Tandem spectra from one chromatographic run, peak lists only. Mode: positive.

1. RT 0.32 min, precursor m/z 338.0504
71.0343 | 17%
88.0594 | 16%
177.0335 | 96%
179.0306 | 100%
232.0305 | 7%
285.0309 | 13%

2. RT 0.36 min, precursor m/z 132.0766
86.0582 | 6%
86.0931 | 61%
87.0492 | 9%
87.0750 | 7%
90.0513 | 100%
114.0587 | 7%

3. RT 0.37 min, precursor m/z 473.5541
120.0002 | 7%
134.0173 | 15%
196.8632 | 28%
198.8611 | 15%
254.8354 | 11%
256.8240 | 21%
261.0062 | 7%
280.0830 | 19%
298.9975 | 8%
312.7808 | 68%
314.7788 | 100%
314.7993 | 8%
367.7883 | 34%
413.2727 | 18%

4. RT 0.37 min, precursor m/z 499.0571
135.0024 | 100%
186.9946 | 15%
244.9561 | 19%
253.0246 | 14%
268.9962 | 48%
274.9656 | 33%
276.8999 | 19%
276.9586 | 25%
299.0087 | 46%
318.7754 | 29%
335.0353 | 18%
356.9593 | 16%
416.9222 | 18%
417.0296 | 19%

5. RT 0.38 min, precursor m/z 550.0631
140.0670 | 49%
162.0497 | 29%
186.9951 | 31%
192.0385 | 27%
244.9540 | 68%
245.9585 | 37%
260.9321 | 32%
268.9925 | 24%
384.9124 | 29%
386.1011 | 38%
390.7091 | 32%
408.9663 | 28%
409.9710 | 43%
467.9210 | 100%

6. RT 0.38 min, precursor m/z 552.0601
112.8958 | 37%
114.8906 | 31%
135.0047 | 26%
186.9941 | 45%
244.9528 | 45%
246.9505 | 30%
268.9974 | 70%
269.9909 | 32%
313.9977 | 46%
330.0174 | 53%
408.9553 | 33%
411.9633 | 100%
494.2822 | 77%
506.9487 | 58%

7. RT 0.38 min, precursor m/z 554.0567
112.8945 | 61%
114.8929 | 53%
226.0209 | 81%
226.1074 | 62%
260.9220 | 74%
262.9239 | 64%
278.8983 | 52%
315.9938 | 52%
330.9492 | 87%
390.0032 | 56%
390.0350 | 82%
411.9698 | 74%
471.9201 | 52%
493.9623 | 100%

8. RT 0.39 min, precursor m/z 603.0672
112.8938 | 26%
135.0017 | 43%
166.9495 | 31%
260.9258 | 28%
275.0624 | 53%
291.1125 | 42%
292.8749 | 33%
299.0093 | 100%
438.9691 | 49%
439.0703 | 51%
460.8411 | 36%
462.8379 | 27%
520.9706 | 49%
603.0762 | 64%

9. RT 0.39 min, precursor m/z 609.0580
112.8957 | 86%
114.8921 | 50%
136.9382 | 54%
166.9507 | 100%
218.9438 | 47%
260.9275 | 47%
270.8279 | 59%
276.8991 | 56%
280.9015 | 72%
284.9771 | 46%
292.8755 | 71%
330.9571 | 61%
510.9363 | 91%
526.9011 | 85%

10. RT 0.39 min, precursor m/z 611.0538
112.8952 | 70%
136.9391 | 100%
166.9499 | 58%
218.9409 | 61%
234.9199 | 44%
276.8994 | 56%
292.8752 | 46%
306.9102 | 55%
316.9201 | 64%
332.8938 | 68%
414.8944 | 72%
446.9672 | 45%
512.8751 | 71%
528.8873 | 62%

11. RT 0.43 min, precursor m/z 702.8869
112.8949 | 19%
136.9395 | 25%
218.9425 | 20%
234.9168 | 19%
276.9015 | 53%
292.8759 | 51%
300.9449 | 32%
316.9188 | 26%
440.9044 | 34%
456.8807 | 21%
522.9117 | 33%
538.8881 | 59%
604.7731 | 29%
702.8893 | 100%

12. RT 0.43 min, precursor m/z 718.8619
112.8953 | 12%
136.9399 | 15%
218.9445 | 14%
276.9011 | 30%
292.8748 | 56%
300.9460 | 21%
316.9213 | 20%
440.9062 | 22%
456.8855 | 33%
538.8861 | 54%
554.8585 | 35%
562.9317 | 14%
620.8889 | 22%
718.8632 | 100%

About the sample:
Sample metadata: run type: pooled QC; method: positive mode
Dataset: Metabolomics Workbench ST000669 - GNPS - Characterization of Retinal Exudates in Coats Disease - lipid profile
